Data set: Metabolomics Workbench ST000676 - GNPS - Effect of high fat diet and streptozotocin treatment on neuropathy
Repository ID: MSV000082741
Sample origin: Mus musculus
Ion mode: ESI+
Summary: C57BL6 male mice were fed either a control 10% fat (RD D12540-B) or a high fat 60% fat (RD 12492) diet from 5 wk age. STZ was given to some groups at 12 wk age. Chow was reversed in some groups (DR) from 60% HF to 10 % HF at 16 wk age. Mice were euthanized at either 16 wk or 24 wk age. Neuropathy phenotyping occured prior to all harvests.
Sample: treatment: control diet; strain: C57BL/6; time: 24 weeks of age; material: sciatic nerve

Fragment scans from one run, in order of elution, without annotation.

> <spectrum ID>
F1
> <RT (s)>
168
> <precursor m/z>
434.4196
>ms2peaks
434.4164 = 100
88.1131 = 70
417.2218 = 30
378.0995 = 21
399.3274 = 13
417.3331 = 12
377.0954 = 8
119.0859 = 7
321.0177 = 7
351.2018 = 6
399.3053 = 6
399.2363 = 6
322.0281 = 6
381.3206 = 5
417.2693 = 5
349.1995 = 5
374.2479 = 5
393.2125 = 4
385.2592 = 4
417.3832 = 4
361.1785 = 4
333.1434 = 3

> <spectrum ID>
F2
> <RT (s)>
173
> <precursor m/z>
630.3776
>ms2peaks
630.3792 = 100
531.2717 = 32
526.2541 = 11
100.1131 = 9
510.2798 = 7
119.0841 = 7
397.2103 = 6
263.1261 = 5
510.2993 = 4
411.1841 = 4
307.1166 = 3
569.2047 = 2
511.2618 = 2
397.1906 = 2
133.0639 = 2
570.2404 = 2
510.2363 = 2
83.0854 = 2
201.9465 = 1

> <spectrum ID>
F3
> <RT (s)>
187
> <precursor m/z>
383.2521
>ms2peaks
301.1419 = 100
323.2258 = 59
383.2543 = 44
365.3207 = 9
324.2357 = 5
366.3800 = 5
365.3503 = 4
309.2026 = 3
309.2170 = 3
107.0522 = 3
341.2478 = 2
366.3052 = 2
199.1493 = 2

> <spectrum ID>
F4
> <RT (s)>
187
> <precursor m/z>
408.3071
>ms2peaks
408.3083 = 100
149.0226 = 76
250.1782 = 63
391.2860 = 60
221.1736 = 29
362.3014 = 17
266.1737 = 15
167.0345 = 15
279.1527 = 11
391.3371 = 11
248.1577 = 11
206.1477 = 10
81.0187 = 10
406.2813 = 9
406.3033 = 9
178.1196 = 8
222.1831 = 6
164.1048 = 5
367.2842 = 5
261.1570 = 5
195.1237 = 5
373.3041 = 4

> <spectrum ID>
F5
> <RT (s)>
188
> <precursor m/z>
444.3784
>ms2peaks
444.3794 = 100
59.0626 = 28
310.2133 = 16
324.2290 = 15
409.3634 = 9
323.2338 = 6
427.3759 = 4
384.2571 = 4
427.3596 = 4
309.2253 = 4
185.1147 = 3
363.2900 = 3
323.2170 = 3
325.2304 = 3
307.2552 = 2
427.4016 = 2
363.3192 = 2
390.9804 = 2
395.2999 = 1
384.2390 = 1
377.3496 = 1
342.2216 = 1

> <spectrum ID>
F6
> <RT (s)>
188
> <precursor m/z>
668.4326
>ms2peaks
668.4301 = 100
651.3595 = 19
323.2292 = 19
309.2066 = 14
608.2507 = 11
324.2299 = 11
449.2313 = 11
310.2233 = 8
623.3137 = 8
59.0645 = 7
279.1573 = 7
390.3123 = 6
608.2101 = 5
608.4712 = 5
310.2109 = 3
548.1685 = 2
469.1385 = 2
135.1125 = 1

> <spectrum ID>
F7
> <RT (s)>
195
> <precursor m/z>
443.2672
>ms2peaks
323.2246 = 100
309.2085 = 47
383.2466 = 30
341.2356 = 4
324.2273 = 2

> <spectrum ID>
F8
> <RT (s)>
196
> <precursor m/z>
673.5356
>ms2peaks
329.2417 = 100
673.5336 = 83
367.2815 = 17
389.2582 = 5
613.5023 = 4

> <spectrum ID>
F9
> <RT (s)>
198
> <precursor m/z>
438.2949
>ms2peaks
421.2693 = 100
169.0253 = 62
438.2999 = 31
112.9992 = 10
155.1166 = 7
172.1434 = 4

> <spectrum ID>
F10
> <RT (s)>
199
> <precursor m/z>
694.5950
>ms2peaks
350.3036 = 100
694.5853 = 28
367.2858 = 21
579.5452 = 20
579.5221 = 9
634.4839 = 6
415.2773 = 5
416.2695 = 5
302.1501 = 3
634.5497 = 3

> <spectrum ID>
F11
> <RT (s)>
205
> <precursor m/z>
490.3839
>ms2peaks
490.3900 = 100
455.3369 = 63
100.1116 = 34
313.2753 = 25
473.3401 = 4
185.0713 = 3
391.2916 = 2
83.0850 = 2
217.1046 = 2
88.1146 = 2
111.0436 = 1
405.2576 = 1
143.0694 = 1

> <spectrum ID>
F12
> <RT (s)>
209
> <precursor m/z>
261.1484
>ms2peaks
98.9766 = 100
201.0281 = 57
160.0377 = 53
141.0065 = 51
159.0002 = 45
160.0011 = 35
261.1475 = 29
159.0333 = 29
139.9994 = 28
99.9791 = 24
226.1092 = 14
152.1017 = 11
140.0075 = 7
226.1563 = 7
220.0554 = 7
244.1139 = 5

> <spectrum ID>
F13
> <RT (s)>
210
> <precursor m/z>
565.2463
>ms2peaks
565.2469 = 100
509.1784 = 32
453.1261 = 13
223.0519 = 9
279.1115 = 7
215.1410 = 5
425.3274 = 4
424.3567 = 3
530.9027 = 3
423.3295 = 3
377.0962 = 2
530.8725 = 2
505.2861 = 2
502.8574 = 2
423.3577 = 2
271.2009 = 1
297.1195 = 1
505.3379 = 1
461.2715 = 1
211.0631 = 1
175.1457 = 1
279.1537 = 1

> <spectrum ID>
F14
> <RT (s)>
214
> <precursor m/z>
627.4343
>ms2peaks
627.4417 = 100
59.0628 = 11
413.2684 = 10
567.2476 = 4
553.2750 = 3
301.1426 = 3
341.3101 = 2
301.1625 = 2
582.3903 = 2
567.2745 = 2
551.3926 = 2
220.1711 = 2
439.3477 = 1
349.2984 = 1
219.1749 = 1
569.2377 = 1
501.1537 = 1
97.0705 = 1
349.3288 = 1
285.1677 = 1
349.1256 = 1
97.0791 = 1

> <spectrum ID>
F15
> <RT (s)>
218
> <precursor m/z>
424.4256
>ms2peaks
424.4254 = 100
381.3820 = 24
338.3407 = 8
70.0664 = 7
336.3232 = 6
367.3676 = 5
239.1488 = 5
323.2244 = 5
407.3376 = 4
133.0844 = 1
383.2473 = 1
89.1079 = 1
89.0611 = 1
364.2481 = 1
407.3025 = 1
98.0980 = 1
366.2044 = 1

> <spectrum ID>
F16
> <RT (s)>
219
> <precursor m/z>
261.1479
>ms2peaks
98.9765 = 100
158.9988 = 56
160.0358 = 40
99.9797 = 37
140.0046 = 35
159.0290 = 26
201.0645 = 25
141.0000 = 21
226.1800 = 18
158.9241 = 15
159.9984 = 11
159.0354 = 11
141.0151 = 7
88.1175 = 6

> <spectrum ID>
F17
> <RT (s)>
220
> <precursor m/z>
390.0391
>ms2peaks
355.2835 = 100
348.9816 = 72
355.2404 = 45
373.2779 = 28
372.3239 = 28
349.0495 = 27
341.3087 = 27
149.0192 = 27
307.1237 = 25
277.2794 = 24
223.0716 = 22
373.2464 = 19
373.2982 = 19
355.3096 = 18
313.1525 = 17
149.0473 = 12
130.0832 = 11
149.0301 = 6

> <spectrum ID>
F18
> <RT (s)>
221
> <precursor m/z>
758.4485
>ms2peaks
758.4468 = 100
184.0761 = 12
88.1140 = 8
413.2635 = 2
367.2491 = 2
414.2726 = 2
429.1013 = 1
59.0685 = 1
103.0918 = 1

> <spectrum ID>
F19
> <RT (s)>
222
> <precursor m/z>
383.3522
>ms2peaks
301.1421 = 100
109.1004 = 33
365.3266 = 13
323.2247 = 6
67.0554 = 5
365.2196 = 4
127.1085 = 3
172.9771 = 3
57.0728 = 3

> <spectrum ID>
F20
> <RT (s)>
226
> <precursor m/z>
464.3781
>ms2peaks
464.3835 = 100
447.2868 = 27
74.0970 = 11
423.3239 = 8
184.0713 = 3
124.9990 = 2
181.0256 = 2
292.3006 = 2
446.2972 = 2
86.0961 = 1
165.0876 = 1

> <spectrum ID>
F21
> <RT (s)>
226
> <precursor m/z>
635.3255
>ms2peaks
635.3225 = 100
579.2615 = 18
523.1984 = 13
467.1392 = 6
219.1721 = 4
361.0956 = 2
163.1104 = 2
271.2029 = 1
279.1151 = 1
241.1926 = 1
305.0358 = 1
223.0502 = 1
335.1735 = 1
577.3945 = 1

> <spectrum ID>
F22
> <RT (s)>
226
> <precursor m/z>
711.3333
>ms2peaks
711.3357 = 100
321.3291 = 7
413.2669 = 7
266.9718 = 5
59.0613 = 4
651.3603 = 3
651.3713 = 3
651.3484 = 2
694.3456 = 2
414.2548 = 2
321.2403 = 1
653.3739 = 1
321.1856 = 1
609.1343 = 1
651.1318 = 1
609.1670 = 1
433.3040 = 1
651.2705 = 1
607.1708 = 1
301.1338 = 1
414.2762 = 1
321.2249 = 1

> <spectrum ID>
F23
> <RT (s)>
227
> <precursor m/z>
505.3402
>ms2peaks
505.3441 = 100
496.8734 = 16
59.0623 = 12
470.3507 = 4
149.0272 = 4
488.2876 = 4
133.0808 = 3
392.2970 = 3
115.0874 = 3
423.3086 = 2
392.2789 = 2
338.2151 = 2
503.7845 = 2
380.8046 = 2
488.3891 = 2
337.2335 = 2
133.0639 = 2
89.0617 = 1
503.7464 = 1
115.1273 = 1
199.1282 = 1
187.1488 = 1

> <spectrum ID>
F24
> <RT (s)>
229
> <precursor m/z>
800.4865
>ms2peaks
392.2879 = 100
800.4975 = 88
391.2828 = 59
393.2873 = 44
149.0233 = 21
167.0369 = 9
150.0244 = 8
685.6219 = 8
261.1493 = 6
151.0294 = 5
280.1554 = 5
409.3318 = 5
685.5997 = 5
168.0355 = 4
409.3152 = 4
279.1647 = 4
59.0629 = 3
740.4254 = 3
410.3205 = 3
782.6204 = 3
737.9522 = 2
113.1344 = 2

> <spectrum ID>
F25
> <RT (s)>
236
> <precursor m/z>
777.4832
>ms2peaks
777.4930 = 100
648.3253 = 21
219.1708 = 18
662.6183 = 9
524.2673 = 8
704.4012 = 8
742.4367 = 6
485.3751 = 6
179.1032 = 3
760.5004 = 3
592.3667 = 3
592.2893 = 3
592.5642 = 3
704.3707 = 3
760.5551 = 3
413.2789 = 3
760.4214 = 2
604.5370 = 2
217.1596 = 2
163.1121 = 2
387.3218 = 2
732.5279 = 2

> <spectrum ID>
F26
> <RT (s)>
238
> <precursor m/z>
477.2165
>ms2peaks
435.1686 = 100
477.2193 = 81
229.0015 = 49
417.1589 = 25
183.0406 = 19
379.1004 = 14
165.0295 = 13
147.0182 = 5
361.1015 = 5
117.0097 = 5
271.0482 = 2
387.1580 = 2

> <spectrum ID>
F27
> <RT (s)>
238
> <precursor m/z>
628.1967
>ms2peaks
371.1000 = 100
628.1961 = 87
355.0703 = 82
445.1180 = 26
223.0631 = 22
341.0180 = 19
281.0482 = 15
429.0841 = 15
266.9964 = 14
297.0873 = 6
611.4266 = 6
611.1665 = 5
611.2836 = 5
593.1490 = 5
611.3169 = 4
241.0690 = 4
207.0287 = 3
593.1743 = 3
73.0465 = 2
285.0118 = 2

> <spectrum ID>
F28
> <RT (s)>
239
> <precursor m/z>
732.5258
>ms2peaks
492.2814 = 100
474.2669 = 84
184.0716 = 32
456.2595 = 22
335.2363 = 17
353.2462 = 10
307.2397 = 10
547.3367 = 6
325.2500 = 5
444.2494 = 4
343.2658 = 3

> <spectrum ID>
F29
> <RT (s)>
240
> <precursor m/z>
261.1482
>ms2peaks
98.9766 = 100
141.0039 = 40
159.9978 = 37
160.0336 = 37
159.0344 = 34
140.0014 = 34
158.9927 = 33
201.0602 = 31
99.9800 = 24
200.9329 = 18
243.1630 = 16
59.0648 = 14
226.1397 = 13
226.1928 = 9
219.0540 = 9
220.0548 = 7
220.0882 = 7
220.1259 = 7
119.0897 = 7
242.9510 = 6
123.0771 = 5
203.0350 = 4

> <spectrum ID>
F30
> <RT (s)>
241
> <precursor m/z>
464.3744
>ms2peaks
464.3802 = 100
74.0973 = 39
391.2870 = 2
310.3141 = 2
382.3006 = 2
292.3104 = 1
124.9982 = 1
447.3482 = 1
447.1053 = 1
184.0823 = 1

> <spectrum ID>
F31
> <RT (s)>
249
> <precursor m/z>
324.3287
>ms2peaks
324.3263 = 100
149.0227 = 44
279.1584 = 38
205.0848 = 19
279.0926 = 2
86.0974 = 1

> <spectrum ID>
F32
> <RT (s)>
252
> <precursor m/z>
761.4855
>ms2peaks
761.4857 = 100
219.1742 = 51
184.0717 = 18
744.4616 = 10
185.0747 = 3
179.1063 = 3
701.3843 = 1
688.3911 = 1
759.1738 = 1

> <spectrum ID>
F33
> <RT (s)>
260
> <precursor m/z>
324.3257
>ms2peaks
324.3261 = 100
149.0230 = 35
279.1571 = 27
205.0850 = 16
279.0954 = 3
86.0935 = 1
289.1659 = 1
181.0516 = 1
241.0437 = 1

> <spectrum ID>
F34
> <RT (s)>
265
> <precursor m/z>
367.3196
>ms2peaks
88.1121 = 100
367.3225 = 39
89.1152 = 33
322.3126 = 8
280.0934 = 4

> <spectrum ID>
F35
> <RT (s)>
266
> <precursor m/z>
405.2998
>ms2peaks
405.3034 = 100
149.0228 = 25
71.0879 = 10
275.1667 = 4
282.0614 = 3
261.1568 = 3
387.3293 = 3
57.0720 = 3
85.1002 = 3
113.1387 = 2
127.1448 = 2
261.1393 = 2
370.3616 = 2
293.1782 = 2
282.8501 = 2
167.0316 = 2
388.3151 = 1
113.1265 = 1
301.1475 = 1
275.1822 = 1
388.3471 = 1
387.3909 = 1

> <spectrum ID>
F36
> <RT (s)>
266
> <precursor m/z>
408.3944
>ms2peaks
149.0227 = 100
391.2830 = 63
167.0325 = 15
279.1585 = 10
408.3944 = 10
261.1483 = 3
113.1329 = 3
71.0861 = 3

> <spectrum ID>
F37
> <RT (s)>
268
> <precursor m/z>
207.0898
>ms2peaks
151.0293 = 100
165.0883 = 97
148.0715 = 91
123.0799 = 62
190.1260 = 52
172.1103 = 25
165.0680 = 24
161.1027 = 24

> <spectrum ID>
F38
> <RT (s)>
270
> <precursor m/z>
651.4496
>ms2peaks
651.4516 = 100
416.2539 = 33
198.0849 = 24
219.1726 = 18
261.1125 = 12
302.1486 = 4
634.4266 = 4
634.4022 = 4
591.2858 = 4
301.1342 = 3
606.3163 = 3
184.0703 = 3
634.3456 = 2
413.2786 = 2
373.3408 = 2
536.5068 = 1
564.3931 = 1
373.1857 = 1
634.4861 = 1
591.1160 = 1
591.1355 = 1
564.4158 = 1

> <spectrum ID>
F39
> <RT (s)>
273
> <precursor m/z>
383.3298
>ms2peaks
383.3308 = 100
301.1425 = 37
366.3695 = 2
338.3441 = 2
309.3246 = 1
102.1296 = 1
145.1060 = 1
365.3182 = 1
191.1775 = 1
59.0608 = 1
81.0697 = 1

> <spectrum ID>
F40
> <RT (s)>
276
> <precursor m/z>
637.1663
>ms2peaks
581.1094 = 100
637.1655 = 69
621.3187 = 17
479.0770 = 16
581.2469 = 10
620.4905 = 7
620.3054 = 4
417.0890 = 3
581.2651 = 3
567.3588 = 3
328.9677 = 3
620.2897 = 2
574.9127 = 2

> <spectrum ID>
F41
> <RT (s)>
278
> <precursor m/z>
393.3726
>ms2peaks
149.0217 = 100
150.0262 = 81
151.0272 = 54
109.1017 = 22
281.1669 = 12
167.0317 = 11
168.0366 = 11
169.0347 = 10
71.0870 = 6
280.1645 = 6
262.1596 = 4
113.1347 = 4
57.0747 = 3
263.1637 = 3
280.1786 = 3
311.2690 = 3
123.0329 = 3
67.0565 = 3
122.0308 = 3
279.1711 = 2
267.2733 = 2

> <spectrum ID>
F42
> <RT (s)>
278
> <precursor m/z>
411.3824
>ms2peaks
411.3786 = 100
109.1020 = 28
393.3761 = 13
127.1123 = 7
337.3297 = 3
67.0561 = 3
394.3872 = 2
267.2680 = 2
241.2040 = 2
81.0712 = 1
88.1125 = 1
351.2640 = 1
187.1480 = 1
149.1310 = 1
285.2718 = 1
185.1434 = 1
394.3528 = 1
354.3658 = 1
85.0992 = 1
311.2805 = 1

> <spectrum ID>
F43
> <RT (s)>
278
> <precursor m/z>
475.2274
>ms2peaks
419.1649 = 100
475.2246 = 79
418.1631 = 31
417.1602 = 10
363.1055 = 8
147.0186 = 5
362.0990 = 5
361.0952 = 4
335.1764 = 3
229.0041 = 3
363.2003 = 3
362.1903 = 2
307.0366 = 2
148.0220 = 2
210.9892 = 2
149.0251 = 2

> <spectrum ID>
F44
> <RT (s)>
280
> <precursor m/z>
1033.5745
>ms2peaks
1033.5719 = 100
643.2924 = 61
413.2666 = 34

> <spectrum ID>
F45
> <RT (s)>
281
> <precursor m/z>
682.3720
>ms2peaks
622.3129 = 100
566.2520 = 21
510.1888 = 20
682.3713 = 17
621.3081 = 15
509.1854 = 10
565.2475 = 5
454.1270 = 4
336.1781 = 3
453.1222 = 3
335.1767 = 3
279.1156 = 2

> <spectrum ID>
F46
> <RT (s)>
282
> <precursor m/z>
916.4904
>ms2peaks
621.3091 = 100
638.3359 = 51
916.4905 = 12
565.2441 = 8
509.1867 = 5

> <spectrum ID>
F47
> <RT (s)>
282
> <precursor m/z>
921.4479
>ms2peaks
643.2905 = 100
921.4433 = 71
301.1399 = 17

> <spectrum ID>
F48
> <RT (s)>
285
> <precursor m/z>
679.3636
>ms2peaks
679.3622 = 100
59.0631 = 26
621.3099 = 13
677.1990 = 4
509.1856 = 3
565.2469 = 2
453.1213 = 1
335.1766 = 1

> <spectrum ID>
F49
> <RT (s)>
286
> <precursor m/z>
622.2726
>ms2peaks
510.1891 = 100
566.2513 = 87
509.1858 = 55
454.1273 = 34
453.1231 = 26
336.1810 = 23
279.1147 = 22
223.0518 = 21
565.2474 = 21
335.1773 = 19
280.1183 = 18
272.2093 = 17
271.2057 = 13
224.0550 = 12
434.1591 = 11
433.1549 = 8
215.1429 = 7
397.0607 = 7
398.0643 = 7
216.1451 = 6
620.3318 = 5
241.0622 = 4

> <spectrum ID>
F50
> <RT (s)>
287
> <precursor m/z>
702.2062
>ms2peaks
702.2158 = 100
644.2962 = 77
643.2929 = 35
355.0706 = 33
371.1011 = 32
429.0912 = 27
445.1207 = 24
341.0185 = 13
667.1807 = 10
281.0498 = 8
223.0621 = 8
297.0830 = 6
266.9973 = 4
685.2351 = 3
315.0948 = 2
207.0334 = 2
519.1475 = 2

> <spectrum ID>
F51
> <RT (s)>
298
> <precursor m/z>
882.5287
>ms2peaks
882.5300 = 100
697.5188 = 90

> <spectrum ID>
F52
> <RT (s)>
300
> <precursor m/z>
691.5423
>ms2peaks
413.2668 = 100
301.1391 = 35
691.5395 = 28
184.0723 = 6
576.5056 = 2

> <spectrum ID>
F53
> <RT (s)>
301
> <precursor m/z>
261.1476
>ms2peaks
98.9737 = 100
200.0586 = 34
140.0001 = 33
244.1942 = 25
99.9802 = 23
203.0231 = 23
159.9936 = 20
141.0018 = 19
159.0366 = 18
159.0016 = 15
141.0387 = 10
113.0588 = 4
71.9538 = 3

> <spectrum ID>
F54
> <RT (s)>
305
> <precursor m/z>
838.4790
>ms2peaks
838.4780 = 100
339.2883 = 17
385.2729 = 11
821.5340 = 9
803.5172 = 3
387.2899 = 2
649.5085 = 1
695.4929 = 1
653.5428 = 1
337.2689 = 1
779.6243 = 1
835.7966 = 1

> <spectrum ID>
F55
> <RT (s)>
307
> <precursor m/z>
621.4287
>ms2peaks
621.4271 = 100
509.1841 = 66
565.2457 = 54
453.1228 = 19
335.1775 = 15
223.0521 = 14
279.1173 = 13
603.3030 = 7
271.2060 = 7
215.1429 = 5
397.0600 = 4
433.1599 = 3
297.1223 = 2
603.5299 = 2

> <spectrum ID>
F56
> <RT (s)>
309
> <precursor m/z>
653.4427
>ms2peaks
583.1052 = 100
653.4401 = 82
119.0858 = 27
636.3334 = 20
580.2576 = 10
582.0919 = 9
519.3647 = 6
262.9790 = 5
301.1392 = 4
519.3877 = 4
385.2863 = 4
239.2351 = 3
481.0852 = 3
317.0521 = 3
636.3620 = 3
419.0674 = 3
166.9480 = 3
330.9745 = 2
581.0958 = 2
550.3219 = 2
262.1144 = 2

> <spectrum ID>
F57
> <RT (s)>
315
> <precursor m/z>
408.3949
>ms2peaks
149.0230 = 100
391.2824 = 72
408.3949 = 35
167.0330 = 15
279.1589 = 11
113.1320 = 5
391.3683 = 4
261.1498 = 4
71.0865 = 3
334.3114 = 2

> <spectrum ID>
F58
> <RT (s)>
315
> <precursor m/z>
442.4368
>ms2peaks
442.4388 = 100
59.0618 = 33
384.3062 = 11
425.4202 = 6
425.3601 = 6
88.1087 = 5
425.2935 = 5
425.3809 = 5
102.1264 = 3
133.0974 = 3
407.3931 = 3
193.1956 = 2
83.0830 = 2
341.3757 = 1
129.0522 = 1

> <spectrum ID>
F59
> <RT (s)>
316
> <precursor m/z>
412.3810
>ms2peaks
412.3812 = 100
395.3887 = 16
297.2812 = 13
156.1336 = 3
156.1472 = 3
394.3827 = 2
109.0981 = 1
394.4031 = 1
338.3278 = 1
324.3408 = 1
83.0841 = 1
57.0760 = 1
114.0942 = 1
227.0935 = 1
395.2319 = 1
377.3051 = 1
324.3217 = 1
221.1908 = 1
209.1916 = 1
59.0623 = 1
174.1459 = 1
95.0837 = 1

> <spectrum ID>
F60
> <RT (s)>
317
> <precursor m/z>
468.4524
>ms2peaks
468.4518 = 100
59.0626 = 27
283.1730 = 17
451.4107 = 10
433.4029 = 8
451.4650 = 3
427.3458 = 3
89.0591 = 3
133.0888 = 2
451.3660 = 1
451.4410 = 1
450.4519 = 1
180.1695 = 1
177.1149 = 1
111.1130 = 1
57.0744 = 1
88.1094 = 1

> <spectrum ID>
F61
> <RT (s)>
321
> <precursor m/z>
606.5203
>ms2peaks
606.5178 = 100
104.1023 = 8
184.0706 = 5
104.1134 = 4
59.0616 = 3

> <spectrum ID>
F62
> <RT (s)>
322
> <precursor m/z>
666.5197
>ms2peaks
608.4658 = 100
621.3462 = 67
666.5163 = 22
590.4601 = 5
184.0730 = 4

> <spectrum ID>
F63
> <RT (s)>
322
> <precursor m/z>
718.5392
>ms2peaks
718.5446 = 100
282.2786 = 41
603.5396 = 23
184.0732 = 8
339.2893 = 7
659.3904 = 5
700.5157 = 5
521.5006 = 4
701.5125 = 4
660.4943 = 4
575.5179 = 3
577.5267 = 3
539.5073 = 3
308.2914 = 2
575.4838 = 2
313.2683 = 2
659.4189 = 2
285.2400 = 2
620.5273 = 1
97.0760 = 1
701.5637 = 1
307.2773 = 1
